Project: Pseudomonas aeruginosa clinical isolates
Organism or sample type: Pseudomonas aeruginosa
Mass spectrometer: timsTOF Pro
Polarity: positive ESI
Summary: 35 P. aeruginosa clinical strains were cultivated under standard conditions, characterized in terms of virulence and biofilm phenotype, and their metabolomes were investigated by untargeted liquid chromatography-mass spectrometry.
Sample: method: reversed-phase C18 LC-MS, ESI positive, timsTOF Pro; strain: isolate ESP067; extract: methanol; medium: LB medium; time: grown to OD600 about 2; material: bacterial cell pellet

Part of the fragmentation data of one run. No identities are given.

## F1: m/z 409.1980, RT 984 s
m/z          rel. int.
-------------------------
83.047       11
84.080       26
85.064       15
98.098       6
153.090      4
190.125      17
195.086      9
265.174      17
290.919      5
395.178      11
409.198      100

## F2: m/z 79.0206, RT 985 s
m/z          rel. int.
-------------------------
46.994       14
48.973       7
50.970       13
61.011       8
62.989       7
63.997       100
79.021       62

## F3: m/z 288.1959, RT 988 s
m/z          rel. int.
-------------------------
55.017       15
82.944       7
90.974       14
104.055      10
105.072      13
133.052      9
137.008      23
146.061      59
147.067      27
161.138      7
174.059      8
174.962      8
175.064      23
188.073      31
190.082      6
194.909      12
202.087      10
288.194      100

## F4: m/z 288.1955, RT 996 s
m/z          rel. int.
-------------------------
70.068       11
90.979       16
116.068      12
128.048      7
130.061      13
146.061      28
147.070      23
175.063      49
175.090      10
176.066      7
178.135      12
187.060      7
188.071      31
201.075      8
202.083      10
226.937      6
240.920      8
288.194      100

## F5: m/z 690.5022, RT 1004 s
m/z          rel. int.
-------------------------
57.069       10
79.053       6
81.070       8
97.104       7
109.104      7
155.116      7
164.923      6
172.075      6
221.224      8
301.142      12
353.131      7
354.900      7
549.487      100
550.487      57
551.502      15
551.849      8
567.184      6
618.359      6

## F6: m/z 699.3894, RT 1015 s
m/z          rel. int.
-------------------------
90.977       5
185.030      6
226.947      5
231.064      13
244.886      6
315.106      7
407.276      28
409.278      9
462.082      5
499.299      7
503.247      7
513.014      6
526.803      6
537.296      5
553.331      10
554.339      8
633.133      8
699.389      100

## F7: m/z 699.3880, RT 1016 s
m/z          rel. int.
-------------------------
170.061      3
171.063      4
177.163      4
224.942      10
288.926      6
289.110      5
407.276      19
408.280      5
467.206      5
476.234      4
503.251      7
532.830      6
553.335      6
554.351      5
555.381      5
697.330      9
697.384      4
699.391      100

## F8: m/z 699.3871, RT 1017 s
m/z          rel. int.
-------------------------
71.049       10
89.059       7
141.941      5
152.970      6
183.987      4
211.133      11
267.871      7
371.163      6
407.277      25
408.279      14
409.285      5
467.211      5
489.583      8
553.333      17
554.344      6
555.334      6
683.409      4
699.389      100

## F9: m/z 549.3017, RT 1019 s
m/z          rel. int.
-------------------------
55.053       7
62.981       4
65.039       8
104.992      16
132.076      8
134.995      9
149.020      7
153.129      7
180.055      7
220.973      6
233.110      10
236.939      4
358.345      5
371.170      4
379.171      100
380.178      7
381.179      7
549.297      23

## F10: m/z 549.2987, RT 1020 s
m/z          rel. int.
-------------------------
62.981       19
89.108       7
104.992      33
119.007      7
149.018      14
158.964      6
172.928      8
192.101      4
233.114      4
379.171      100
380.178      8
381.178      5
385.229      4
394.346      6
483.178      4
499.249      5
547.393      9
549.302      29

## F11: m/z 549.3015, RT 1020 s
m/z          rel. int.
-------------------------
89.061       7
104.993      31
115.054      4
215.102      5
222.909      4
331.223      7
371.166      5
379.170      100
380.177      9
380.716      3
385.241      6
493.244      6
547.314      5
547.406      5
549.302      34

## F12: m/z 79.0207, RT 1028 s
m/z          rel. int.
-------------------------
60.480       15
63.997       100
79.021       54

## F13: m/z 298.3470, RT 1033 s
m/z          rel. int.
-------------------------
58.064       5
74.096       12
75.000       7
80.946       4
81.028       7
93.070       4
123.116      7
131.068      8
145.056      9
156.080      4
159.067      7
168.082      4
170.056      6
172.078      7
183.071      9
184.073      11
232.091      4
298.347      100

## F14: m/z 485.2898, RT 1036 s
m/z          rel. int.
-------------------------
93.070       9
121.101      8
132.058      10
153.004      9
165.112      6
175.037      8
187.062      7
226.954      10
284.045      8
287.146      8
290.922      6
292.895      6
310.980      10
329.181      8
391.193      8
419.274      9
442.193      7
485.291      100

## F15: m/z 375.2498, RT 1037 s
m/z          rel. int.
-------------------------
67.052       11
209.112      12
249.111      9
289.089      6
290.147      11
343.755      10
360.172      9
375.251      100

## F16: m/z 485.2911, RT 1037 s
m/z          rel. int.
-------------------------
71.084       12
82.027       12
87.044       12
89.059       7
90.044       9
98.988       12
107.086      8
133.085      20
195.122      10
196.986      9
204.174      8
280.020      15
287.906      8
297.079      9
301.160      7
363.179      10
366.127      9
485.290      100

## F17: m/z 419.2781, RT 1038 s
m/z          rel. int.
-------------------------
57.069       11
90.976       5
102.005      4
133.087      5
149.018      7
155.011      6
155.104      7
156.953      3
157.093      8
158.965      5
171.059      6
216.925      12
257.119      3
289.018      3
419.278      100

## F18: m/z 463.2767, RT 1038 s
m/z          rel. int.
-------------------------
70.063       24
71.085       22
86.105       15
96.919       20
98.033       20
98.041       19
102.065      26
117.068      21
133.083      16
139.005      18
156.079      14
282.889      20
349.187      24
404.964      25
420.225      13
424.131      20
461.345      19
463.276      100

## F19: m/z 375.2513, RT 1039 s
m/z          rel. int.
-------------------------
101.006      9
118.065      7
136.931      13
155.107      8
172.131      11
184.076      8
220.946      6
229.869      9
290.155      5
375.249      100

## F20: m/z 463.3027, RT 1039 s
m/z          rel. int.
-------------------------
57.071       4
71.089       4
72.078       3
83.008       4
133.084      3
144.928      4
147.081      4
156.951      4
200.959      3
286.151      4
336.158      2
347.223      2
463.302      100

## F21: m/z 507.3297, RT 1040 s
m/z          rel. int.
-------------------------
84.018       9
86.095       7
90.975       12
102.067      10
136.062      6
156.955      4
172.035      8
176.068      10
229.153      6
251.198      10
256.890      4
304.984      6
308.173      6
381.231      6
429.316      19
435.270      4
464.242      13
507.327      100

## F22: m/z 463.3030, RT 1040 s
m/z          rel. int.
-------------------------
52.998       5
62.979       5
68.023       6
92.057       5
127.038      7
135.004      5
136.063      5
147.081      4
165.091      5
195.998      3
198.996      4
213.156      6
245.141      2
360.886      8
377.190      5
463.303      100

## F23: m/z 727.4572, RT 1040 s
m/z          rel. int.
-------------------------
79.053       7
98.033       12
104.105      6
111.053      9
135.114      6
140.081      9
156.075      10
176.068      5
199.091      17
215.084      10
216.927      6
218.924      8
226.126      6
245.888      6
288.154      8
473.291      6
567.123      7
727.456      100

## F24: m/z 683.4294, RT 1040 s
m/z          rel. int.
-------------------------
90.062       5
156.070      4
170.098      4
184.990      4
199.092      4
200.951      4
206.901      6
244.875      4
244.886      6
304.145      4
366.829      4
371.843      6
391.129      3
460.871      5
522.470      5
554.362      4
642.930      4
683.431      100

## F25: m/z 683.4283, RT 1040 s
m/z          rel. int.
-------------------------
90.976       7
115.097      5
126.064      7
139.112      6
164.009      6
170.091      8
171.061      6
216.910      6
273.946      6
274.883      6
295.158      7
342.870      5
388.259      10
391.188      5
419.149      7
597.335      6
598.322      7
683.431      100

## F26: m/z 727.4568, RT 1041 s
m/z          rel. int.
-------------------------
90.976       7
112.050      8
142.061      9
156.072      6
175.034      6
184.075      7
184.983      8
271.152      6
273.130      6
287.146      12
367.171      10
391.195      10
396.793      6
533.276      6
589.479      6
641.350      8
644.374      8
727.455      100

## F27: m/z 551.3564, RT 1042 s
m/z          rel. int.
-------------------------
85.027       4
90.978       9
95.047       5
109.100      4
112.048      4
127.035      3
173.054      4
220.938      3
227.954      3
280.887      4
284.240      3
336.127      3
386.806      3
459.760      4
465.239      5
479.274      4
491.828      3
551.355      100

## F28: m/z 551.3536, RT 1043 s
m/z          rel. int.
-------------------------
68.023       4
98.033       15
112.050      4
142.058      3
175.134      5
199.095      4
200.094      5
204.136      3
236.908      4
326.875      4
361.175      3
371.163      3
395.879      5
465.242      4
473.340      4
534.365      4
549.352      3
551.357      100

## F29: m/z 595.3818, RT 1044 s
m/z          rel. int.
-------------------------
142.063      4
143.064      5
155.070      9
171.105      3
174.858      5
259.121      5
263.162      3
311.049      4
315.173      5
331.178      3
509.268      4
557.197      3
595.380      100

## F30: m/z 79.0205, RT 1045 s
m/z          rel. int.
-------------------------
45.974       9
48.974       8
62.018       9
63.998       100
77.037       13
79.021       29

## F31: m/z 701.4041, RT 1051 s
m/z          rel. int.
-------------------------
71.048       6
89.062       6
90.985       5
103.074      5
174.937      10
211.129      5
226.953      11
230.109      5
315.107      6
360.003      5
375.249      4
393.818      6
499.113      5
532.278      6
556.347      7
618.713      6
647.285      5
701.404      100

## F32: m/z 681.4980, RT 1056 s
m/z          rel. int.
-------------------------
81.018       43
99.045       4
109.050      3
111.045      4
136.073      5
150.089      7
164.104      6
165.112      88
166.118      6
193.107      4
194.115      100
195.120      4
199.169      5
210.111      15
238.102      4
306.240      8
350.233      5
352.246      14

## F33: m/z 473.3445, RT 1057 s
m/z          rel. int.
-------------------------
70.066       8
98.097       10
106.951      6
142.953      5
156.956      12
190.160      7
197.093      9
210.080      6
226.067      13
242.956      5
345.025      4
473.345      100

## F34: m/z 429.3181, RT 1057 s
m/z          rel. int.
-------------------------
59.060       7
82.946       4
90.980       12
100.114      6
101.075      23
121.014      8
138.092      5
156.953      9
158.019      5
158.965      15
226.893      4
226.950      13
309.278      8
366.298      4
411.240      4
429.320      100

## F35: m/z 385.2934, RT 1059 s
m/z          rel. int.
-------------------------
62.980       12
70.067       13
94.054       12
105.073      11
125.096      10
129.989      6
136.929      8
142.939      6
153.128      13
159.079      9
185.094      8
207.077      11
250.176      8
281.157      6
365.211      7
385.292      100

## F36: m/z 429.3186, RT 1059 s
m/z          rel. int.
-------------------------
45.032       13
56.049       8
73.045       8
74.027       11
90.977       14
97.064       7
98.984       5
109.052      7
156.955      6
157.075      7
158.963      12
173.097      7
174.926      7
202.065      6
226.954      13
309.200      6
366.298      5
429.319      100

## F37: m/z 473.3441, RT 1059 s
m/z          rel. int.
-------------------------
70.065       10
84.961       6
99.055       8
136.932      5
160.992      9
194.116      5
194.939      7
200.979      6
208.942      4
270.966      9
302.167      6
419.226      4
473.345      100

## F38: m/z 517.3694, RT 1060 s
m/z          rel. int.
-------------------------
64.979       10
80.947       18
85.030       11
136.059      8
137.057      7
141.048      8
171.091      9
172.084      6
176.062      8
185.153      6
195.003      6
242.189      6
257.996      6
275.148      7
292.055      9
298.154      7
315.185      7
517.370      100

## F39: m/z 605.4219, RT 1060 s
m/z          rel. int.
-------------------------
72.079       6
80.946       7
84.912       8
90.978       8
95.086       8
132.981      7
156.957      6
165.111      5
216.926      4
231.984      5
244.886      5
275.089      4
281.096      6
314.162      4
320.260      4
402.112      6
461.160      4
605.422      100

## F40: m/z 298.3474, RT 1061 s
m/z          rel. int.
-------------------------
55.053       7
70.072       7
72.081       13
74.094       9
81.070       13
82.067       8
90.050       7
90.977       5
95.086       10
111.117      7
124.120      5
141.125      4
173.078      6
184.076      5
263.239      4
298.348      100

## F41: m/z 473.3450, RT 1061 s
m/z          rel. int.
-------------------------
59.048       7
89.058       10
105.074      6
221.152      4
258.052      5
268.853      5
288.923      5
339.157      6
378.208      5
473.344      100

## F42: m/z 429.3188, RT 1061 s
m/z          rel. int.
-------------------------
56.051       9
90.977       7
101.070      26
128.075      8
156.956      6
158.965      19
166.056      4
166.069      8
190.924      5
209.075      5
226.953      10
309.242      5
366.306      5
370.090      7
429.318      100

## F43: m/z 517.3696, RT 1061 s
m/z          rel. int.
-------------------------
59.052       9
69.069       6
70.065       5
74.035       8
90.976       7
90.988       8
95.049       8
137.066      7
184.987      5
189.097      7
189.113      6
203.163      7
318.957      4
356.022      4
386.179      5
393.208      6
446.379      4
517.371      100

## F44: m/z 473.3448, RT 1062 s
m/z          rel. int.
-------------------------
59.049       10
80.945       5
111.044      7
141.088      6
189.061      4
202.067      6
218.142      5
429.137      3
457.264      7
469.349      3
473.345      100

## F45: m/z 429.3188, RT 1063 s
m/z          rel. int.
-------------------------
90.977       15
101.072      10
154.125      7
156.953      5
158.965      8
174.983      4
183.114      5
226.949      6
365.215      3
372.167      3
429.319      100

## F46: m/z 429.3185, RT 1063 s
m/z          rel. int.
-------------------------
70.980       5
80.946       10
81.017       7
90.977       20
116.069      7
158.963      25
174.955      8
190.078      8
226.956      4
294.937      5
371.158      9
429.320      100

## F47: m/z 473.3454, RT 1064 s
m/z          rel. int.
-------------------------
45.031       4
138.932      3
144.078      3
176.066      3
187.110      5
194.118      3
225.059      4
230.072      3
242.924      3
250.155      5
271.111      4
300.902      2
338.017      4
366.688      3
373.213      4
392.200      3
405.169      4
473.344      100

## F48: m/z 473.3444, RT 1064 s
m/z          rel. int.
-------------------------
89.064       4
120.966      8
135.001      11
139.146      4
145.106      7
176.066      4
194.113      5
220.935      4
249.108      4
268.942      5
284.145      6
473.344      100

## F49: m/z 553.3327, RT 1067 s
m/z          rel. int.
-------------------------
94.025       3
136.076      7
158.967      7
161.093      4
162.997      6
163.037      5
211.131      5
214.914      7
216.920      5
223.096      5
327.334      4
357.186      17
407.277      24
408.276      6
449.321      7
519.827      6
520.835      6
553.331      100

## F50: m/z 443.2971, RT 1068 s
m/z          rel. int.
-------------------------
80.946       10
133.088      7
137.066      10
227.096      4
311.122      6
327.144      3
366.899      4
385.288      8
386.180      4
443.298      100

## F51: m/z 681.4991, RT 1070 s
m/z          rel. int.
-------------------------
81.018       49
94.027       4
108.041      5
137.081      3
150.088      11
164.104      7
165.112      100
166.116      11
167.120      4
193.106      3
194.115      75
195.118      11
210.110      18
211.110      2
238.106      4
306.238      5
350.230      3
352.247      8

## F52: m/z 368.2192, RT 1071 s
m/z          rel. int.
-------------------------
57.034       12
95.087       6
96.993       100
97.057       6
97.100       7
110.002      10
111.997      8
123.047      8
138.031      9
165.089      11
165.163      6
166.066      11
180.183      9
181.084      24
210.110      4
329.103      5

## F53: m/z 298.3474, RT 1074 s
m/z          rel. int.
-------------------------
57.071       12
58.064       5
69.070       9
74.095       7
81.034       7
81.070       4
90.977       7
118.064      6
122.016      5
146.062      5
151.111      6
159.065      7
168.078      9
184.074      4
238.217      5
252.103      6
281.052      5
298.347      100

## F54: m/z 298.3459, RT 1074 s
m/z          rel. int.
-------------------------
46.063       13
55.054       8
57.069       7
58.065       8
74.098       15
100.112      6
101.062      9
121.990      6
130.052      5
184.076      5
198.083      6
228.142      4
239.106      8
298.347      100

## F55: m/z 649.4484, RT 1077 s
m/z          rel. int.
-------------------------
57.070       11
104.993      6
175.032      6
220.066      6
305.116      5
305.954      12
319.222      6
320.234      9
401.817      4
412.881      11
649.447      100

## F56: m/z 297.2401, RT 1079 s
m/z          rel. int.
-------------------------
46.064       80
58.066       100
81.068       45
106.065      41
132.091      29
146.036      100
239.170      35
241.100      65

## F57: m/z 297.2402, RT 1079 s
m/z          rel. int.
-------------------------
74.098       63
90.976       23
123.118      23
140.918      28
142.156      30
159.068      33
297.242      100

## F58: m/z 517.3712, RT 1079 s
m/z          rel. int.
-------------------------
69.069       8
119.036      6
172.984      5
185.118      9
188.041      5
196.119      8
206.085      8
240.176      4
254.051      4
261.076      5
280.207      7
315.198      3
325.161      4
385.177      13
517.370      100

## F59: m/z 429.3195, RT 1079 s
m/z          rel. int.
-------------------------
90.977       12
95.086       3
158.965      5
174.039      3
207.097      4
214.074      2
220.824      2
226.951      6
311.298      2
429.319      100

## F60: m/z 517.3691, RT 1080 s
m/z          rel. int.
-------------------------
84.080       7
90.976       4
93.067       7
162.124      5
185.118      3
188.089      4
189.102      6
224.128      5
396.140      3
517.371      100
